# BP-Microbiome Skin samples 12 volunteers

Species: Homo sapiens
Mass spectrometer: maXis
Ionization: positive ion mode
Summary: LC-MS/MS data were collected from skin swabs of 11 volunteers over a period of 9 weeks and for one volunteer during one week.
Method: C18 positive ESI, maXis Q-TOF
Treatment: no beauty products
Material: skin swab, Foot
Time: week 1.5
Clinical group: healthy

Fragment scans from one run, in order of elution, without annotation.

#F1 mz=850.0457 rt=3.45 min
216.9609 18; 236.9559 18; 299.9294 19; 319.9365 33; 349.2085 19; 393.0947 19; 407.0669 20; 431.0461 19; 437.2386 21; 503.0042 22; 610.1532 20; 808.0021 100; 809.0591 22; 850.0392 22

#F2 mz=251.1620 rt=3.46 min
101.0565 32; 105.0339 29; 123.0789 31; 151.0749 19; 191.1436 24; 199.0681 29; 210.0881 29; 235.1143 26; 249.2384 36; 251.1589 100

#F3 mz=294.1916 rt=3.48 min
123.0833 38; 133.0981 34; 134.1115 41; 152.0490 38; 158.1115 38; 193.0613 33; 205.1527 34; 207.0506 33; 259.1650 44; 260.1516 36; 275.1564 34; 277.1562 100; 277.2213 33; 278.1886 40

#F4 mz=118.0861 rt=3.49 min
107.0155 12; 118.0874 100

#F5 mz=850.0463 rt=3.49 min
161.0423 43; 259.0692 34; 300.1481 37; 319.1408 43; 332.9674 38; 355.1105 38; 505.1337 35; 524.0643 34; 543.9890 46; 554.1329 36; 690.2533 37; 797.9498 34; 807.4684 33; 807.9962 100

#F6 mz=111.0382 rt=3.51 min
84.9190 3; 88.0276 43; 90.5255 63; 98.5129 100; 99.5058 30; 99.5316 65; 99.7717 17; 99.9505 7; 100.6334 19; 108.5347 31

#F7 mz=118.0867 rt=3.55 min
115.7608 14; 118.0866 100

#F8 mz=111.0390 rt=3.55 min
74.9732 40; 87.8847 55; 88.0227 100; 97.0346 38; 99.0141 99; 102.0322 43

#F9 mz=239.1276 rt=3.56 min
105.0360 80; 175.1085 48; 181.0882 75; 207.0851 96; 209.1557 100; 210.1257 49; 221.1567 71; 223.1211 44; 223.1538 45

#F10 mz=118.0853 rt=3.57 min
101.0586 25; 118.0875 100

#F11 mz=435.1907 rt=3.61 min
109.1046 24; 121.0425 49; 139.0583 24; 143.1024 23; 187.0730 30; 189.0925 25; 251.1314 22; 285.0408 25; 295.2669 22; 351.2398 27; 371.1065 25; 399.1841 22; 419.2415 30; 435.1903 100

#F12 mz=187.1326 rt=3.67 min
117.8772 5; 123.1199 56; 124.0469 44; 141.0858 48; 145.0999 37; 145.1430 12; 151.1165 33; 155.1113 28; 165.0733 41; 169.1180 35; 187.1362 100

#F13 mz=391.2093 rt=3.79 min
123.1187 46; 135.0017 40; 149.0236 46; 155.0742 46; 180.0384 39; 184.0806 57; 195.1219 40; 205.0902 40; 208.0818 45; 228.1287 40; 286.2135 49; 351.1580 43; 372.1376 69; 391.2139 100

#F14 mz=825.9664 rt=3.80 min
110.0703 35; 179.0714 37; 183.1029 40; 187.0704 34; 351.1655 39; 397.1815 35; 535.2455 33; 582.9310 35; 625.0834 34; 667.2993 34; 678.1115 41; 781.2083 38; 812.7358 37; 825.9698 100

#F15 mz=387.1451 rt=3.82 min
107.0730 56; 149.0925 64; 172.0754 54; 207.8982 63; 226.1571 55; 234.0638 68; 294.0809 60; 305.0770 75; 319.1050 60; 333.8128 57; 337.1130 91; 369.1400 67; 385.2185 100; 387.1488 68

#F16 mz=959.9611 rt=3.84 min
226.0855 85; 226.1154 74; 269.1060 83; 305.1348 85; 360.9897 75; 379.1188 72; 406.0529 72; 411.0274 97; 423.1051 89; 480.1699 82; 544.0196 95; 690.2372 75; 865.2964 100; 940.4675 77

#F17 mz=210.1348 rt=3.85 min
82.0239 38; 105.0339 54; 106.0367 46; 149.0577 100; 153.0926 46; 175.0953 52; 175.1479 34; 177.0632 29; 181.0587 31; 181.0908 43; 191.1024 52; 194.1151 43; 195.1297 45

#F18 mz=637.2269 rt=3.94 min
86.0973 33; 110.0807 31; 191.0695 39; 379.1306 44; 386.0714 39; 419.1969 33; 434.7441 40; 440.1437 50; 455.1561 34; 501.1426 35; 590.9982 38; 597.3462 36; 635.6547 37; 637.2290 100

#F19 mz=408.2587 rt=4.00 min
129.0878 48; 157.0885 56; 159.0981 48; 175.1008 50; 189.1139 100; 203.1335 65; 231.1251 58; 238.1174 51; 254.9676 54; 256.1212 54; 349.2014 49; 371.2486 73; 373.2263 67; 374.2539 49

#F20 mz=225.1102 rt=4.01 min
81.0689 42; 141.9562 25; 142.9219 54; 150.1017 46; 151.1142 46; 161.9695 34; 163.9133 33; 179.0662 27; 191.1163 15; 206.9870 49; 207.1052 39; 208.1364 44; 210.0941 44; 225.1133 100

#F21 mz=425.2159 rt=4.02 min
113.1048 24; 157.0959 26; 191.1135 26; 209.0826 26; 211.1529 37; 227.0701 23; 233.1495 28; 268.1516 29; 288.9206 25; 311.1196 36; 311.1476 27; 423.1994 37; 423.2322 31; 425.2144 100

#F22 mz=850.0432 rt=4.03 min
232.1367 37; 253.0823 39; 285.1250 40; 307.9857 36; 386.1458 40; 407.1677 49; 425.2098 35; 431.9510 37; 553.1320 35; 698.6511 38; 778.6993 50; 807.9985 100; 838.2668 41; 848.2800 39

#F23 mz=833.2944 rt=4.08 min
359.1680 29; 362.2035 23; 401.1211 21; 408.1270 24; 415.1530 24; 477.1389 34; 525.2894 26; 566.2203 30; 567.2133 24; 615.1533 22; 638.2388 22; 655.9785 26; 831.2722 52; 833.2931 100

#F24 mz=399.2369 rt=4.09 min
92.0423 17; 101.0587 13; 121.0650 18; 139.0766 22; 159.8890 15; 174.1288 13; 193.1333 19; 197.0512 16; 243.1595 16; 245.1350 16; 330.1115 16; 333.1634 13; 397.2407 18; 399.2370 100

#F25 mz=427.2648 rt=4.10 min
101.0607 39; 119.0349 37; 189.1181 46; 195.1109 43; 213.1277 40; 233.1495 42; 251.1664 41; 252.0935 44; 313.2130 38; 374.2655 45; 407.1958 43; 425.2088 70; 425.2442 39; 427.2667 100

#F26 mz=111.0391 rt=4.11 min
74.9750 57; 87.0012 75; 88.0280 52; 91.0247 15; 96.0092 55; 97.0258 68; 99.0166 61; 100.0321 71; 105.8935 25; 111.0403 100

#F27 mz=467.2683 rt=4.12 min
88.0246 43; 139.1117 44; 161.0928 43; 167.0999 45; 245.1381 50; 247.1279 63; 251.1252 59; 252.1250 62; 261.1828 49; 315.2004 49; 324.2360 52; 431.2365 52; 449.3064 52; 467.2738 100

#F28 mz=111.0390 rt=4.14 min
74.9750 41; 87.0055 90; 88.0265 45; 95.0126 41; 96.0073 49; 99.0127 100; 109.0404 37

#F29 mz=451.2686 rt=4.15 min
140.0677 36; 143.1097 46; 149.0999 54; 229.1419 40; 244.1680 46; 245.1419 44; 259.0821 38; 285.8673 52; 321.2504 38; 357.1628 37; 406.2176 39; 432.1742 37; 449.2517 46; 451.2702 100

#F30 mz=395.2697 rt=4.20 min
118.0868 100; 118.1090 13; 129.0720 8; 139.0812 11; 195.1164 8; 203.0852 8; 233.1312 8; 257.1561 8; 261.1114 9; 283.0307 7; 307.1349 8; 355.0655 9; 356.9297 8; 393.1660 9
